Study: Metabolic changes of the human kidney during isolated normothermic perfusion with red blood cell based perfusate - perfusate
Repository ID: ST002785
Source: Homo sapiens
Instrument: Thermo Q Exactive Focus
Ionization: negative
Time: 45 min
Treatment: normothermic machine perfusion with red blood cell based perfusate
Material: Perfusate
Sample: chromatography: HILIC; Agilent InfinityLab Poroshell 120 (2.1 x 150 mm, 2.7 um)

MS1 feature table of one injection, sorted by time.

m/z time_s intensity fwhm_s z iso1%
449.363 90 1.4e5 2 - -
287.222 90 1.3e5 2 - -
302.984 90 1.3e5 2 - -
222.314 90 1.3e5 2 - -
299.369 90 1.3e5 2 - -
463.342 90 1.2e5 2 - -
575.467 90 1.2e5 2 - -
249.113 90 1.2e5 2 - -
246.116 90 1.2e5 2 - -
229.144 90 1.2e5 2 - -
493.389 90 1.1e5 2 - -
398.485 90 1.1e5 1 - -
183.102 90 1.1e5 3 - -
75.009 90 1.0e5 7 - -
167.107 90 1.0e5 2 - -
155.107 90 9.8e4 2 - -
370.168 90 9.6e4 2 - -
521.421 90 9.6e4 1 - -
577.482 90 9.4e4 2 - -
247.170 90 9.4e4 2 - -
447.133 90 9.1e4 2 - -
573.451 90 8.5e4 2 - -
143.071 90 8.2e4 9 - -
249.150 90 8.0e4 3 - -
221.082 90 7.0e4 2 - -
181.087 90 6.9e4 3 - -
243.159 90 6.8e4 2 - -
263.318 90 6.7e4 1 - -
285.028 90 6.7e4 3 - -
209.118 90 6.4e4 2 - -
76.970 90 6.0e4 4 - -
229.180 90 5.9e4 2 - -
257.211 90 5.6e4 2 - -
123.021 90 4.9e4 7 - -
213.149 90 2.6e5 2 - -
330.091 90 2.6e5 3 - -
445.332 90 2.2e5 2 1 26
311.222 90 2.0e5 2 - -
356.170 90 1.9e5 2 - -
447.347 90 1.6e5 2 - -
465.358 90 1.6e5 2 - -
495.405 90 1.6e5 2 - -
215.165 90 1.4e5 2 - -
183.139 90 1.3e5 2 - -
173.118 90 1.2e5 2 - -
141.128 90 1.2e5 2 - -
244.137 90 1.2e5 2 - -
439.342 90 9.9e4 2 - -
591.462 90 9.9e4 2 - -
517.389 90 9.7e4 2 - -
271.155 90 9.6e4 2 - -
519.405 90 9.3e4 2 - -
472.165 90 9.1e4 2 - -
133.991 90 8.9e4 4 - -
211.097 90 8.4e4 5 - -
308.060 90 8.4e4 16 - -
343.212 90 7.9e4 3 - -
511.399 90 7.6e4 2 - -
391.284 90 7.1e4 1 - -
224.165 90 6.9e4 2 - -
95.980 90 6.8e4 6 - -
437.326 90 6.7e4 2 - -
237.871 90 6.2e4 6 - -
237.149 90 6.1e4 2 - -
306.013 90 5.9e4 4 - -
201.077 90 5.2e4 5 - -
172.097 90 4.7e4 13 - -
243.123 90 4.6e4 4 - -
288.074 91 1.3e5 13 - -
169.087 91 1.2e5 6 - -
145.114 91 8.3e4 2 - -
185.081 91 8.2e4 7 - -
254.622 91 8.1e4 2 - -
147.066 91 8.1e4 12 - -
303.038 91 5.1e4 3 - -
215.092 91 4.9e4 4 - -
183.015 91 2.0e5 4 - -
146.908 91 1.2e5 11 - -
332.083 91 1.1e5 17 - -
204.077 91 4.6e4 3 - -
156.895 91 4.5e4 5 - -
185.045 91 7.5e4 14 - -
185.996 92 3.1e4 23 - -
183.066 92 3.0e4 7 - -
555.153 92 6.7e4 10 - -
173.071 92 6.1e4 28 - -
98.972 92 6.1e4 5 - -
85.029 92 5.8e4 23 - -
137.035 93 1.2e5 16 - -
96.976 93 1.0e5 5 - -
123.988 93 6.6e4 19 - -
173.008 93 5.7e4 13 - -
392.042 93 3.7e4 8 - -
149.944 93 3.0e4 9 - -
123.902 93 2.6e5 17 - -
247.989 93 1.2e5 13 - -
364.055 93 5.1e4 12 - -
117.019 93 5.0e4 13 - -
145.098 93 4.8e4 9 - -
232.979 93 4.3e4 14 - -
156.990 93 2.5e5 23 - -
101.024 93 1.4e5 19 - -
235.973 93 1.0e5 15 - -
147.946 93 6.0e4 12 - -
169.025 93 4.9e4 8 - -
304.078 93 4.8e4 12 - -
148.906 93 4.0e4 10 - -
131.009 93 3.4e4 8 - -
368.081 94 1.4e5 13 1 15
186.077 94 8.3e4 12 - -
370.060 94 8.2e4 18 - -
83.025 94 5.0e4 10 - -
214.047 94 4.7e4 9 - -
164.056 94 4.7e4 15 - -
235.953 94 4.4e4 10 - -
127.897 94 4.2e4 16 - -
119.069 94 3.4e4 14 - -
101.981 94 3.2e4 12 - -
254.961 94 3.1e4 13 - -
99.006 94 1.5e5 15 - -
125.900 94 9.8e4 5 - -
114.019 94 3.7e4 13 - -
167.983 94 3.4e4 13 - -
142.996 94 2.9e4 13 - -
159.869 95 7.0e4 14 - -
123.027 95 5.1e4 10 - -
178.815 96 2.3e5 12 - -
181.009 96 5.8e4 13 - -
147.004 96 3.6e4 18 - -
181.916 96 3.0e4 10 - -
490.176 97 6.0e4 6 - -
123.012 97 4.1e4 16 - -
255.055 97 1.7e5 7 - -
176.817 97 1.5e5 12 - -
179.918 97 7.0e4 10 - -
124.040 97 3.1e4 20 - -
139.113 98 8.5e4 7 - -
240.064 98 4.3e4 6 - -
143.063 98 4.0e4 3 - -
384.022 98 3.7e4 8 - -
105.019 98 7.0e4 20 - -
186.121 98 5.1e4 5 - -
239.095 98 3.2e4 4 - -
103.040 98 1.7e5 19 - -
153.055 98 6.6e4 7 - -
142.917 98 5.7e4 18 - -
162.982 98 4.9e4 27 - -
188.075 98 4.4e4 4 - -
329.232 98 4.2e4 5 - -
207.101 98 4.1e4 5 - -
203.109 98 3.6e4 7 - -
327.198 98 3.2e4 2 - -
227.090 98 3.2e4 7 - -
201.113 99 1.2e5 7 - -
130.087 99 9.2e4 26 - -
255.090 99 6.2e4 7 - -
213.110 99 5.6e4 6 - -
201.821 99 5.4e4 9 - -
319.139 99 5.1e4 7 - -
244.080 99 4.3e4 5 - -
289.165 99 3.1e4 6 - -
259.027 99 1.6e5 7 - -
241.106 99 1.3e5 1 - -
236.971 99 1.1e5 16 - -
180.812 99 1.1e5 11 - -
446.188 99 1.0e5 7 - -
360.114 99 8.6e4 14 - -
140.919 99 5.6e4 15 - -
244.119 99 4.5e4 7 - -
197.031 99 4.4e4 6 - -
199.823 99 3.7e4 7 - -
163.008 99 3.5e4 26 - -
205.105 99 3.2e4 5 - -
428.102 99 7.8e4 14 - -
180.999 99 5.2e4 14 - -
116.071 99 4.7e4 22 - -
300.093 99 4.1e4 14 - -
231.023 99 2.9e4 2 - -
113.022 100 1.1e5 14 - -
268.030 100 4.7e4 12 - -
92.034 100 8.6e4 31 - -
168.999 100 6.5e4 8 - -
244.897 100 3.1e4 2 - -
115.003 101 2.1e5 20 - -
127.001 101 2.1e5 20 - -
159.047 101 1.3e5 6 - -
217.878 101 5.1e4 4 - -
143.991 101 3.3e4 12 - -
220.008 101 3.2e4 4 - -
148.970 101 3.1e4 20 - -
162.110 101 3.0e4 6 - -
243.085 102 3.6e4 7 - -
240.064 102 2.9e4 4 - -
172.105 102 2.9e4 9 - -
129.019 102 2.1e5 25 - -
121.039 102 1.2e5 25 - -
241.106 102 1.1e5 2 - -
174.059 102 8.0e4 6 - -
125.900 102 6.7e4 6 - -
145.087 102 4.9e4 10 - -
